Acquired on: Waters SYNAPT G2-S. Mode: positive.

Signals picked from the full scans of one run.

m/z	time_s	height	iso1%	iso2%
243.134	90	1.0e4	-	-
279.134	91	5.3e4	15	-
287.160	91	1.7e4	-	-
257.161	91	1.0e4	-	-
125.060	92	1.2e4	-	-
325.139	93	6.5e4	-	-
226.108	93	4.5e4	12	-
132.066	93	1.7e4	-	-
280.165	93	1.6e4	-	-
129.055	93	1.5e4	-	-
154.050	93	1.0e4	-	-
206.045	94	8.1e5	9	-
178.050	94	1.5e5	9	-
188.034	94	1.2e5	-	-
311.160	94	1.1e5	-	-
160.040	94	8.1e4	-	-
136.062	95	2.4e4	-	-
247.129	95	2.3e4	13	-
132.045	95	1.6e4	-	-
201.124	95	1.2e4	-	-
626.314	95	9.8e3	-	-
304.175	96	2.4e4	-	-
188.071	97	2.4e4	-	-
229.155	97	2.0e4	12	-
240.123	97	1.7e4	-	-
382.149	97	1.6e4	-	-
304.150	97	1.5e4	-	-
204.069	97	1.4e4	-	-
186.058	97	1.3e4	-	-
116.071	97	1.0e4	-	-
146.060	97	9.9e3	-	-
610.318	99	2.1e4	-	-
190.050	100	3.7e5	-	-
144.045	100	6.0e4	9	-
172.039	100	5.9e4	-	-
326.087	100	4.2e4	12	-
150.055	100	3.2e4	-	-
305.159	100	1.4e4	-	-
253.155	100	9.6e3	-	-
156.102	100	8.3e3	-	-
281.113	101	1.7e4	-	-
144.085	102	3.7e5	6	-
447.092	102	1.7e4	25	-
585.288	102	1.3e4	-	-
175.126	102	1.3e4	-	-
271.060	102	9.7e3	-	-
116.051	102	8.3e3	-	-
210.113	103	8.6e3	-	-
338.087	104	1.1e6	13	-
162.055	104	3.2e5	8	-
346.222	104	4.3e4	-	-
263.139	104	2.9e4	15	-
316.175	104	8.3e3	-	-
116.071	105	9.6e3	-	-
147.044	107	2.8e4	-	-
318.191	107	2.0e4	-	-
185.081	107	1.4e4	-	-
179.070	107	9.8e3	-	-
239.139	108	4.6e4	-	-
134.097	108	2.4e4	-	-
197.129	108	1.4e4	-	-
208.097	108	1.3e4	-	-
236.092	108	9.7e3	-	-
377.145	109	1.7e5	-	-
143.070	109	3.7e4	-	-
336.129	109	1.7e4	-	-
168.113	109	1.7e4	-	-
217.097	109	1.3e4	11	3
341.084	109	1.2e4	-	-
209.117	109	1.2e4	13	-
411.162	109	1.2e4	21	-
447.092	109	1.1e4	20	-
251.139	109	1.0e4	-	-
271.060	109	8.9e3	23	-
125.060	109	8.4e3	-	-
234.149	110	3.5e4	16	-
263.102	110	2.3e4	15	-
157.076	110	1.6e4	13	-
245.092	110	1.4e4	17	-
203.081	110	1.3e4	-	-
134.060	110	1.1e4	9	-
221.092	110	1.0e4	-	-
175.087	110	9.9e3	-	-
366.155	112	3.2e5	16	-
164.071	112	8.5e4	-	-
190.123	112	3.1e4	-	-
276.127	112	9.5e3	-	-
181.134	112	9.0e3	-	-
118.065	113	4.8e4	-	-
105.034	113	2.5e4	-	-
431.097	115	9.8e5	-	-
255.065	115	5.4e5	-	-
246.079	115	2.7e4	-	-
226.144	115	2.3e4	-	-
200.074	115	2.2e4	-	-
341.153	115	2.0e4	-	-
164.038	115	1.1e4	-	-
270.079	115	9.3e3	-	-
125.060	115	9.2e3	-	-
279.134	116	6.3e4	-	-
237.123	116	3.5e4	-	-
251.139	116	1.7e4	18	-
219.113	116	1.4e4	-	-
192.102	116	1.2e4	-	-
134.097	116	8.5e3	-	-
350.102	118	1.3e5	12	-
422.101	118	4.8e4	-	-
519.115	118	3.7e4	20	-
197.117	119	1.1e4	-	-
285.124	119	1.0e4	17	-
302.150	119	8.9e3	-	-
162.055	120	1.0e4	-	-
226.144	121	5.2e4	-	-
428.189	121	3.2e4	-	-
234.149	121	1.5e4	-	-
180.138	121	9.0e3	-	-
172.097	123	3.7e4	-	-
297.144	123	1.9e4	17	-
251.139	123	1.3e4	-	-
146.060	125	4.4e4	10	-
257.081	125	1.8e4	-	-
433.112	125	1.1e4	26	-
301.212	126	3.4e4	-	-
125.060	126	1.0e4	-	-
243.113	126	8.3e3	16	-
180.102	127	2.2e4	-	-
208.097	127	1.1e4	-	-
331.136	127	9.3e3	16	-
182.129	129	2.4e4	-	-
431.097	132	1.1e5	19	-
255.065	132	6.6e4	13	-
216.123	133	2.3e4	13	-
297.144	133	2.0e4	14	-
238.105	133	1.7e4	12	-
319.127	133	1.3e4	17	-
179.082	137	1.2e4	-	-
266.138	137	1.1e4	16	-
267.080	137	8.8e3	-	-
130.065	138	1.6e5	-	-
233.092	138	4.2e4	-	-
182.129	139	1.2e5	8	-
257.081	141	5.1e4	15	-
376.149	141	8.8e3	-	-
208.095	145	3.3e4	-	-
226.144	145	3.2e4	12	-
186.113	145	1.8e4	-	-
248.126	145	1.1e4	-	-
266.137	145	9.5e3	16	-
447.092	147	6.4e5	19	3
271.060	147	3.0e5	12	1
477.102	147	1.8e4	-	-
469.073	147	1.0e4	25	-
344.207	148	1.2e4	20	-
316.212	149	1.4e4	-	-
503.118	149	1.1e4	24	-
270.079	149	8.3e3	19	-
234.149	151	1.2e4	-	-
385.164	152	2.5e4	-	-
252.121	152	2.3e4	9	-
230.139	152	2.0e4	14	-
196.095	152	1.2e4	-	-
273.076	153	1.5e4	-	-
316.212	154	2.2e4	19	-
260.186	158	1.2e4	-	-
206.081	159	1.3e4	-	-
239.139	160	2.4e4	12	-
305.111	160	1.2e4	-	-
271.060	161	1.7e5	13	2
134.097	161	1.3e4	-	-
191.118	164	1.7e4	-	-
289.116	165	1.5e4	-	-
252.160	165	8.5e3	21	-
230.079	166	2.3e4	12	-
105.070	166	1.2e4	-	-
453.133	166	9.8e3	-	-
133.065	166	9.7e3	-	-
208.097	166	9.6e3	-	-
220.064	168	3.4e4	9	5
145.991	168	9.8e3	5	4
267.137	169	9.0e3	18	-
175.148	170	1.5e4	15	-
309.145	173	1.8e4	14	-
275.091	174	8.4e3	-	-
271.060	175	5.6e4	13	2
177.164	175	3.4e4	12	-
411.199	175	2.3e4	17	-
447.092	175	9.6e3	25	-
146.060	178	1.8e4	-	-
118.066	178	1.5e4	-	-
186.113	181	2.7e4	11	1
240.121	182	1.8e4	12	-
200.128	182	1.7e4	11	-
447.092	183	1.1e4	23	-
416.264	184	1.2e4	23	7
251.162	184	9.5e3	12	-
131.050	186	2.1e5	8	-
103.055	186	1.1e5	7	-
228.063	186	3.5e4	13	-
654.175	186	1.7e4	-	-
449.102	186	1.6e4	24	5
